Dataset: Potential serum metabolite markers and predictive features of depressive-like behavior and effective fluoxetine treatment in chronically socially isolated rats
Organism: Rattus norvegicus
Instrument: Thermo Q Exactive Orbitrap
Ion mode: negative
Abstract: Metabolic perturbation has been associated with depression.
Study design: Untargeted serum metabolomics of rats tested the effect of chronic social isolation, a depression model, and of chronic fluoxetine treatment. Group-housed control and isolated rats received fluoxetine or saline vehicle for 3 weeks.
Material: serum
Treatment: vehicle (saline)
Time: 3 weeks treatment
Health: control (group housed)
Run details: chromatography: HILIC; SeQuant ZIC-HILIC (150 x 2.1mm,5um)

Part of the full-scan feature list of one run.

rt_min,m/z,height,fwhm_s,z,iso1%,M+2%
7.43,477.122,8.1e4,13,-,-,-
7.43,185.013,7.8e4,13,-,-,-
7.43,164.837,7.2e4,13,-,-,-
7.43,157.873,5.6e4,23,-,-,-
7.43,187.862,5.4e4,17,-,-,-
7.43,89.016,5.3e4,50,-,-,-
7.43,322.096,4.7e4,27,-,-,-
7.43,255.822,4.3e4,13,-,-,-
7.43,162.042,3.9e4,20,-,-,-
7.43,189.859,3.8e4,13,-,-,-
7.43,257.819,3.6e4,13,-,-,-
7.43,141.869,2.7e4,17,-,-,-
7.43,201.803,2.5e4,13,-,-,-
7.43,364.107,1.6e4,30,-,-,-
7.49,92.035,5.4e5,127,-,-,-
7.49,265.093,3.3e5,20,1,11,-
7.49,86.000,2.6e5,66,-,-,-
7.49,205.997,1.7e5,13,-,-,-
7.49,333.043,1.3e5,13,-,-,-
7.49,624.262,1.3e5,13,-,-,-
7.49,178.881,1.0e5,30,-,-,-
7.49,199.997,9.6e4,16,-,-,-
7.49,431.099,8.9e4,10,-,-,-
7.49,522.320,7.8e4,13,-,-,-
7.49,430.027,7.0e4,13,-,-,-
7.49,330.029,6.3e4,13,-,-,-
7.49,144.104,5.1e4,17,-,-,-
7.49,188.094,5.1e4,17,-,-,-
7.49,127.089,4.9e4,16,-,-,-
7.49,418.027,4.4e4,13,-,-,-
7.49,167.018,3.8e4,13,-,-,-
7.49,124.009,3.7e4,16,-,-,-
7.49,520.231,2.6e4,20,-,-,-
7.49,189.932,2.2e4,33,-,-,-
7.49,217.083,1.8e4,13,-,-,-
7.49,118.017,1.5e4,27,-,-,-
7.49,399.188,1.5e4,17,-,-,-
7.49,116.037,1.5e4,164,-,-,-
7.49,362.876,1.2e4,37,-,-,-
7.54,333.007,4.4e5,13,1,16,-
7.54,252.043,3.6e5,13,-,-,-
7.54,429.083,2.9e5,16,-,-,-
7.54,810.530,2.1e5,13,1,55,-
7.54,206.790,1.9e5,10,-,-,-
7.54,204.792,1.2e5,13,-,-,-
7.54,241.758,1.1e5,10,-,-,-
7.54,253.051,8.5e4,13,-,-,-
7.54,208.787,8.0e4,10,-,-,-
7.54,434.946,7.1e4,13,-,-,-
7.54,288.620,4.9e4,23,-,-,-
7.54,481.236,4.3e4,16,-,-,-
7.54,166.999,4.0e4,13,-,-,-
7.54,401.000,2.9e4,16,-,-,-
7.54,483.252,2.8e4,16,-,-,-
7.54,321.043,2.5e4,13,-,-,-
7.54,152.995,2.3e4,16,-,-,-
7.60,250.739,4.4e5,20,-,-,-
7.60,252.737,3.0e5,20,-,-,-
7.60,285.708,3.0e5,10,-,-,-
7.60,287.705,2.2e5,10,-,-,-
7.60,227.104,2.1e5,13,-,-,-
7.60,248.741,1.8e5,20,-,-,-
7.60,347.017,1.6e5,16,-,-,-
7.60,345.019,1.6e5,16,-,-,-
7.60,283.710,1.2e5,20,-,-,-
7.60,435.252,7.5e4,26,1,31,-
7.60,294.065,7.0e4,16,-,-,-
7.60,236.057,3.5e4,26,-,-,-
7.60,462.263,3.4e4,20,-,-,-
7.60,459.253,2.8e4,13,-,-,-
7.60,152.997,2.7e4,16,-,-,-
7.60,788.545,2.6e4,16,-,-,-
7.60,94.973,2.1e4,54,-,-,-
7.60,78.958,1.4e4,26,-,-,-
7.65,207.051,3.6e5,43,1,10,-
7.65,252.055,2.9e5,13,-,-,-
7.65,126.032,1.3e5,13,-,-,-
7.65,239.565,1.2e5,13,-,-,-
7.65,288.975,1.1e5,20,-,-,-
7.65,286.977,1.1e5,20,-,-,-
7.65,308.676,9.9e4,20,-,-,-
7.65,277.758,9.2e4,20,-,-,-
7.65,265.852,7.7e4,20,-,-,-
7.65,89.047,6.8e4,46,-,-,-
7.65,253.002,6.1e4,16,-,-,-
7.65,251.004,5.5e4,16,-,-,-
7.65,89.003,5.0e4,23,-,-,-
7.65,221.974,4.7e4,23,-,-,-
7.65,93.010,4.6e4,46,-,-,-
7.65,148.905,4.1e4,16,-,-,-
7.65,279.756,4.0e4,16,-,-,-
7.65,437.267,3.8e4,20,-,-,-
7.65,173.010,3.2e4,26,-,-,-
7.65,215.770,3.2e4,13,-,-,-
7.65,206.068,2.3e4,26,-,-,-
7.65,254.999,2.1e4,13,-,-,-
7.70,537.162,4.2e5,16,1,24,106
7.70,513.162,3.8e5,13,1,23,98
7.70,220.767,3.3e5,23,-,-,-
7.70,304.680,2.8e5,20,-,-,-
7.70,302.682,2.3e5,20,-,-,-
7.70,78.921,2.2e5,13,-,-,-
7.70,306.678,2.0e5,20,-,-,-
7.70,226.761,1.5e5,20,-,-,-
7.70,409.236,1.5e5,20,1,27,-
7.70,249.008,1.1e5,10,-,-,-
7.70,186.944,9.4e4,20,-,-,-
7.70,184.946,8.9e4,20,-,-,-
7.70,489.162,8.1e4,13,-,-,-
7.70,303.681,7.2e4,20,-,-,-
7.70,80.936,6.8e4,13,-,-,-
7.70,78.938,6.7e4,13,-,-,-
7.70,407.220,5.3e4,20,-,-,-
7.70,390.023,5.1e4,16,-,-,-
7.70,146.907,4.9e4,13,-,-,-
7.70,343.067,4.3e4,13,-,-,-
7.70,80.913,4.2e4,13,-,-,-
7.70,517.175,4.1e4,13,-,-,-
7.70,204.052,4.1e4,13,-,-,-
7.70,374.607,3.5e4,13,-,-,-
7.70,198.800,2.4e4,13,-,-,-
7.70,310.675,2.1e4,16,-,-,-
7.70,319.781,2.0e4,13,-,-,-
7.76,182.826,5.5e5,13,-,-,-
7.76,449.009,5.4e5,10,-,-,-
7.76,272.824,5.3e5,10,-,-,-
7.76,261.007,5.3e5,13,-,-,-
7.76,451.007,5.1e5,13,-,-,-
7.76,126.924,4.9e5,13,-,-,-
7.76,278.818,4.5e5,10,-,-,-
7.76,391.667,4.2e5,10,-,-,-
7.76,124.926,4.2e5,13,-,-,-
7.76,389.669,4.0e5,10,-,-,-
7.76,258.982,3.3e5,23,1,7,97
7.76,180.828,2.9e5,13,-,-,-
7.76,369.083,2.8e5,13,-,-,-
7.76,184.824,2.7e5,13,-,-,-
7.76,178.845,1.7e5,20,-,-,-
7.76,393.664,1.4e5,10,-,-,-
7.76,387.671,1.4e5,10,-,-,-
7.76,180.843,1.4e5,20,-,-,-
7.76,290.695,1.1e5,13,-,-,-
7.76,491.160,1.1e5,13,-,-,-
7.76,301.683,8.0e4,16,-,-,-
7.76,267.850,7.7e4,20,-,-,-
7.76,228.972,6.6e4,20,-,-,-
7.76,305.679,6.4e4,13,-,-,-
7.76,422.994,5.4e4,13,-,-,-
7.76,215.003,5.3e4,10,-,-,-
7.76,231.062,5.2e4,13,-,-,-
7.76,291.693,4.4e4,13,-,-,-
7.76,301.770,4.0e4,20,-,-,-
7.76,221.013,3.5e4,27,-,-,-
7.81,492.346,3.0e5,10,-,-,-
7.81,341.088,1.8e5,10,-,-,-
7.81,257.078,1.4e5,13,-,-,-
7.81,308.077,1.0e5,10,-,-,-
7.81,201.822,7.6e4,26,-,-,-
7.81,199.824,4.8e4,30,-,-,-
7.81,177.041,4.7e4,30,-,-,-
7.81,434.022,4.1e4,17,-,-,-
7.81,203.820,1.8e4,36,-,-,-
7.87,170.998,4.5e5,13,-,-,-
7.87,287.008,3.4e5,13,-,-,-
7.87,229.156,2.1e5,20,-,-,-
7.87,365.135,1.7e5,10,-,-,-
7.87,207.995,1.4e5,17,-,-,-
7.87,206.790,8.6e4,17,-,-,-
7.87,553.102,4.6e4,13,-,-,-
7.87,194.998,4.1e4,17,-,-,-
7.87,193.036,3.3e4,27,-,-,-
7.87,416.996,3.2e4,23,-,-,-
7.92,152.003,5.2e5,17,-,-,-
7.92,180.814,1.0e5,17,-,-,-
7.92,262.130,9.0e4,10,-,-,-
7.92,144.104,7.2e4,10,-,-,-
7.92,188.094,6.3e4,13,-,-,-
7.92,89.015,5.0e4,20,-,-,-
7.92,73.030,4.7e4,10,-,-,-
7.92,93.010,3.6e4,13,-,-,-
7.92,138.032,3.5e4,20,-,-,-
7.92,366.123,3.1e4,23,-,-,-
7.92,275.006,2.3e4,27,-,-,-
7.98,178.816,2.6e5,20,-,-,-
7.98,528.310,2.3e5,17,1,38,-
7.98,176.818,1.8e5,17,-,-,-
7.98,106.982,1.5e5,13,-,-,-
7.98,494.325,1.4e5,13,-,-,-
7.98,506.325,1.4e5,13,-,-,-
7.98,504.310,1.2e5,13,-,-,-
7.98,125.992,1.1e5,13,-,-,-
7.98,101.025,1.0e5,30,-,-,-
7.98,305.055,8.7e4,13,-,-,-
7.98,508.341,7.5e4,17,-,-,-
7.98,194.050,6.4e4,17,-,-,-
7.98,391.092,6.4e4,13,-,-,-
7.98,94.982,5.9e4,13,-,-,-
7.98,151.041,4.4e4,46,-,-,-
7.98,182.047,2.2e4,30,-,-,-
7.98,69.009,1.9e4,20,-,-,-
7.98,166.052,1.9e4,23,-,-,-
7.98,157.052,1.4e4,27,-,-,-
7.98,165.031,1.3e4,60,-,-,-
7.98,171.067,1.2e4,27,-,-,-
8.04,265.093,3.9e5,20,1,12,12
8.04,306.058,2.7e5,10,-,-,-
8.04,258.057,2.2e5,10,-,-,-
8.04,220.083,1.7e5,13,-,-,-
8.04,300.009,1.6e5,13,-,-,-
8.04,310.114,1.5e5,10,-,-,-
8.04,255.233,1.3e5,13,-,-,-
8.04,239.077,1.3e5,13,-,-,-
8.04,187.943,5.6e4,20,-,-,-
8.04,176.029,5.5e4,27,-,-,-
8.04,224.057,4.7e4,13,-,-,-
8.04,110.026,4.0e4,13,-,-,-
8.04,328.089,3.5e4,13,-,-,-
8.04,268.997,2.6e4,13,-,-,-
8.04,173.083,2.5e4,36,-,-,-
8.04,100.041,2.4e4,13,-,-,-
8.04,187.098,2.2e4,37,-,-,-
8.04,134.896,2.1e4,17,-,-,-
8.04,118.006,2.1e4,63,-,-,-
8.04,99.927,2.1e4,27,-,-,-
8.04,149.025,1.8e4,30,-,-,-
8.04,229.953,1.8e4,17,-,-,-
8.04,194.083,1.8e4,20,-,-,-
8.04,211.037,1.7e4,24,-,-,-
8.04,203.937,1.6e4,23,-,-,-
8.04,161.023,1.5e4,20,-,-,-
8.04,138.057,1.4e4,13,-,-,-
8.04,109.042,1.4e4,20,-,-,-
8.04,139.016,1.3e4,13,-,-,-
8.09,132.869,4.5e5,17,-,-,-
8.09,597.305,4.3e5,10,-,-,-
8.09,231.932,3.2e5,20,-,-,-
8.09,134.866,3.0e5,17,-,-,-
8.09,585.305,2.7e5,10,-,-,-
8.09,119.036,2.6e5,27,-,-,-
8.09,145.015,2.5e5,20,-,-,-
8.09,242.052,2.1e5,13,-,-,-
8.09,136.864,1.3e5,17,-,-,-
8.09,144.031,1.2e5,20,-,-,-
8.09,313.093,1.1e5,13,-,-,-
8.09,73.971,1.0e5,70,-,-,-
8.09,66.010,9.1e4,27,-,-,-
8.09,230.997,8.6e4,20,-,-,-
8.09,474.262,8.6e4,10,-,-,-
8.09,146.940,8.0e4,47,-,-,-
8.09,261.128,7.3e4,17,-,-,-
8.09,160.898,5.5e4,27,-,-,-
8.09,162.895,5.4e4,27,-,-,-
8.09,160.041,5.4e4,13,-,-,-
8.09,167.003,5.2e4,13,-,-,-
8.09,163.909,4.8e4,13,-,-,-
8.09,84.991,4.7e4,70,-,-,-
8.09,89.034,4.1e4,27,-,-,-
8.09,159.067,3.2e4,40,-,-,-
8.09,138.021,3.2e4,204,-,-,-
8.09,122.001,3.1e4,43,-,-,-
8.09,193.072,3.0e4,63,-,-,-
8.09,142.052,2.9e4,33,-,-,-
8.09,157.015,2.6e4,17,-,-,-
8.09,232.932,2.5e4,17,-,-,-
8.09,205.072,2.2e4,20,-,-,-
8.09,205.036,2.1e4,23,-,-,-
8.09,94.005,2.1e4,70,-,-,-
8.09,138.861,2.0e4,24,-,-,-
8.09,253.036,2.0e4,20,-,-,-
8.09,362.875,1.8e4,27,-,-,-
8.09,269.975,1.7e4,17,-,-,-
8.09,185.119,1.6e4,60,-,-,-
8.09,82.030,1.6e4,23,-,-,-
8.09,156.068,1.6e4,40,-,-,-
8.09,191.995,1.5e4,20,-,-,-
8.09,115.022,1.5e4,20,-,-,-
8.09,150.992,1.3e4,17,-,-,-
8.09,129.040,1.0e4,27,-,-,-
8.15,215.033,4.3e5,10,-,-,-
8.15,464.314,3.6e5,10,-,-,-
8.15,103.041,3.5e5,57,-,-,-
8.15,75.009,2.4e5,80,-,-,-
8.15,285.062,2.3e5,13,-,-,-
8.15,155.875,1.7e5,20,-,-,-
8.15,71.014,1.3e5,73,-,-,-
8.15,217.030,1.2e5,13,-,-,-
8.15,308.078,9.6e4,13,-,-,-
8.15,157.873,8.5e4,20,-,-,-
8.15,635.284,4.9e4,14,-,-,-
8.15,146.047,4.8e4,17,-,-,-
8.15,192.929,2.5e4,103,-,-,-
8.15,159.870,2.4e4,20,-,-,-
8.15,171.042,2.4e4,17,-,-,-
8.15,188.950,2.2e4,64,-,-,-
8.15,188.934,1.3e4,40,-,-,-
8.26,274.003,1.8e5,17,-,-,-
8.26,824.546,1.3e5,10,-,-,-
8.26,195.052,1.0e5,14,-,-,-
8.26,880.607,9.2e4,20,-,-,-
8.26,89.002,6.1e4,67,-,-,-
8.26,98.908,2.0e4,24,-,-,-
8.32,812.582,1.3e5,14,-,-,-
8.32,870.587,1.1e5,14,1,55,-
8.32,868.571,7.5e4,10,1,29,-
8.32,171.948,6.6e4,10,-,-,-
8.32,310.097,5.1e4,14,-,-,-
8.32,329.088,5.0e4,14,-,-,-
8.32,866.557,4.2e4,10,-,-,-
8.32,144.961,1.4e4,40,-,-,-
8.32,80.975,1.2e4,24,-,-,-
8.32,191.011,1.1e4,17,-,-,-
8.38,800.546,2.7e5,14,-,-,-
8.38,842.556,2.2e5,17,1,45,-
8.38,816.577,1.6e5,10,1,62,-
8.38,742.535,9.6e4,10,1,36,-
8.38,792.534,8.3e4,13,-,-,-
8.38,324.072,6.6e4,10,-,-,-
8.38,160.045,4.0e4,10,-,-,-
8.38,60.476,2.7e4,14,-,-,-
8.38,172.099,1.1e4,24,-,-,-
8.43,776.546,5.0e5,13,1,49,-
8.43,238.130,3.1e5,13,-,-,-
8.43,184.075,2.8e5,13,-,-,-
8.43,774.530,2.0e5,10,1,53,-
8.43,238.039,1.9e5,10,-,-,-
8.43,788.546,1.8e5,13,1,53,-
8.43,846.587,1.7e5,17,1,56,19
8.43,522.283,1.2e5,20,1,24,-
8.43,310.002,1.2e5,17,-,-,-
8.43,790.560,1.1e5,13,-,-,-
8.43,844.569,1.0e5,20,1,47,-
8.43,186.072,8.9e4,13,-,-,-
8.43,382.100,4.1e4,16,-,-,-
8.43,524.300,4.0e4,20,-,-,-
8.43,118.052,1.6e4,17,-,-,-
8.43,840.539,1.2e4,17,-,-,-
8.49,71.014,5.2e5,13,1,6,-
8.49,344.135,4.2e5,13,1,16,-
8.49,101.025,2.9e5,17,-,-,-
8.49,520.268,1.8e5,20,1,28,-
8.49,764.545,1.0e5,13,-,-,-
8.49,816.539,6.5e4,13,1,49,-
8.49,213.125,5.7e4,13,-,-,-
8.49,193.036,5.6e4,16,-,-,-
8.49,791.601,5.1e4,13,-,-,-
8.49,255.072,4.8e4,30,-,-,-
8.49,792.574,4.4e4,13,-,-,-
8.49,762.566,3.4e4,13,-,-,-
8.54,248.114,3.1e5,13,-,-,-
8.54,188.094,2.6e5,13,-,-,-
8.54,144.104,2.5e5,13,-,-,-
8.54,764.582,2.0e5,13,-,-,-
8.54,858.551,1.6e5,13,-,-,-
8.54,299.098,1.0e5,16,-,-,-
8.54,178.881,6.2e4,16,-,-,-
8.54,267.072,6.1e4,30,-,-,-
8.54,330.203,5.4e4,13,-,-,-
8.54,329.109,5.0e4,20,-,-,-
8.54,882.551,3.7e4,13,-,-,-
8.54,204.125,3.3e4,17,-,-,-
8.54,180.880,2.5e4,20,-,-,-
8.59,296.081,5.3e5,10,-,-,-
8.59,329.093,4.0e5,10,-,-,-
8.59,144.047,3.6e5,10,-,-,-
8.59,285.083,3.5e5,23,1,10,-
8.59,143.036,3.0e5,16,-,-,-
8.59,132.869,2.9e5,13,-,-,-
8.59,335.073,2.7e5,10,-,-,-
8.59,131.036,1.5e5,30,-,-,-
8.59,245.043,1.5e5,16,-,-,-
8.59,209.067,1.5e5,36,-,-,-
8.59,157.099,1.3e5,10,-,-,-
8.59,306.999,1.3e5,20,-,-,-
8.59,457.236,1.2e5,20,1,31,-
8.59,239.078,1.2e5,16,-,-,-
8.59,874.545,1.1e5,13,1,44,-
8.59,144.031,9.3e4,23,-,-,-
8.59,340.960,8.2e4,20,-,-,-
8.59,89.003,7.7e4,33,-,-,-
8.59,163.062,7.4e4,60,-,-,-
8.59,433.235,7.4e4,20,-,-,-
8.59,308.996,7.0e4,30,-,-,-
8.59,131.011,6.9e4,10,-,-,-
8.59,299.136,6.8e4,13,-,-,-
8.59,342.957,6.8e4,20,-,-,-
8.59,122.026,5.9e4,83,-,-,-
8.59,181.061,5.4e4,16,-,-,-
8.59,162.895,5.0e4,26,-,-,-
8.59,140.084,4.0e4,16,-,-,-
8.59,262.129,3.8e4,20,-,-,-
8.59,182.998,3.6e4,16,-,-,-
8.59,172.026,3.4e4,23,-,-,-
8.59,265.148,3.4e4,40,-,-,-
8.59,157.873,2.6e4,26,-,-,-
8.59,191.020,2.6e4,20,-,-,-
8.59,308.099,2.4e4,23,-,-,-
8.65,126.937,5.0e5,26,-,-,-
8.65,140.011,4.7e5,13,-,-,-
8.65,75.009,2.8e5,20,-,-,-
8.65,225.025,2.0e5,13,-,-,-
